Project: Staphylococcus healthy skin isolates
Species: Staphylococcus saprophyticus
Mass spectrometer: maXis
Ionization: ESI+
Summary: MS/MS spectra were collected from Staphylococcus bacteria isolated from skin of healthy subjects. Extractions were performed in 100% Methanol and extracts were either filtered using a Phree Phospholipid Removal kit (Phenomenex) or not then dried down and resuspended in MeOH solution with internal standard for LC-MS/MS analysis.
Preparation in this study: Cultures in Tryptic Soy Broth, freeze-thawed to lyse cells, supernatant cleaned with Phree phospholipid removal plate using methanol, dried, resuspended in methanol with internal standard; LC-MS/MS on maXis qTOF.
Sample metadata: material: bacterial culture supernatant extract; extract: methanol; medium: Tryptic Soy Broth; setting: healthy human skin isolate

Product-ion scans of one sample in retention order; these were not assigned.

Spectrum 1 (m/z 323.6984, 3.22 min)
over 30%: 180.1111, 116.0696
5 to 30%: 321.1883, 293.2014, 181.1138, 117.0707
up to 5%: 86.0968, 322.1950, 116.0388, 294.1973

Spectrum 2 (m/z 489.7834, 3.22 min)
over 30%: 326.2055, 229.1532
5 to 30%: 173.1281, 340.1590, 327.2066, 116.0702, 453.2382, 226.1207, 201.1221
up to 5%: 247.1534

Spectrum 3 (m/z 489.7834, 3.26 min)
over 30%: 326.2073, 229.1523
5 to 30%: 201.1233, 173.1275, 263.1378, 116.0713, 453.2441, 245.1260, 203.1047, 327.2028

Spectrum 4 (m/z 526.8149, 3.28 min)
over 30%: 229.1533, 526.8148
5 to 30%: 230.1578, 441.7623, 425.2096, 169.1330, 425.7092, 523.3379, 393.2278, 336.2021

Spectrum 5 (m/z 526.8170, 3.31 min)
over 30%: 229.1541, 185.1258
5 to 30%: 284.1985, 397.2788, 326.2081, 285.2024, 171.1471, 213.1557, 199.1432, 302.1535

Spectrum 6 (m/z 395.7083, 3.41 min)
over 30%: 229.1537, 116.0688, 245.1225
5 to 30%: 350.2094, 237.1292, 217.1287, 261.1357, 136.0775, 245.0952, 290.1535

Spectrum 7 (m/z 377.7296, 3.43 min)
over 30%: 229.1524, 282.1923, 116.0685
5 to 30%: 296.1928, 263.1427, 225.1678, 197.1220, 183.1502, 360.1851, 265.1644

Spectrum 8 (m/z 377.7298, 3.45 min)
over 30%: 229.1520
5 to 30%: 296.1982, 169.1283, 116.0706, 197.1242, 217.1243, 208.1419, 263.1374, 265.1532, 247.1373

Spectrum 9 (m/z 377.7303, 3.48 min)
over 30%: 229.1588, 296.1918, 282.1921
5 to 30%: 263.1369, 321.1384, 217.1318, 102.0030, 245.1058, 233.1325, 364.2044

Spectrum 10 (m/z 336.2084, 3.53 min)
over 30%: 171.1478, 120.0811, 132.1014
5 to 30%: 126.0555, 245.1261, 199.1411, 217.1373, 195.1097, 166.0868, 167.1096

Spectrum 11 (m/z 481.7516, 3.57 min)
over 30%: 223.1063, 120.0810, 229.1534
5 to 30%: 227.0999, 171.1165, 116.0674, 217.1342, 245.1179, 415.2379, 244.1267

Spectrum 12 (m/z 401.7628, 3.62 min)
over 30%: 229.1528, 116.0709
5 to 30%: 230.1568, 251.1538, 362.1827, 249.0949, 364.2333, 235.1292, 110.0660, 376.1900
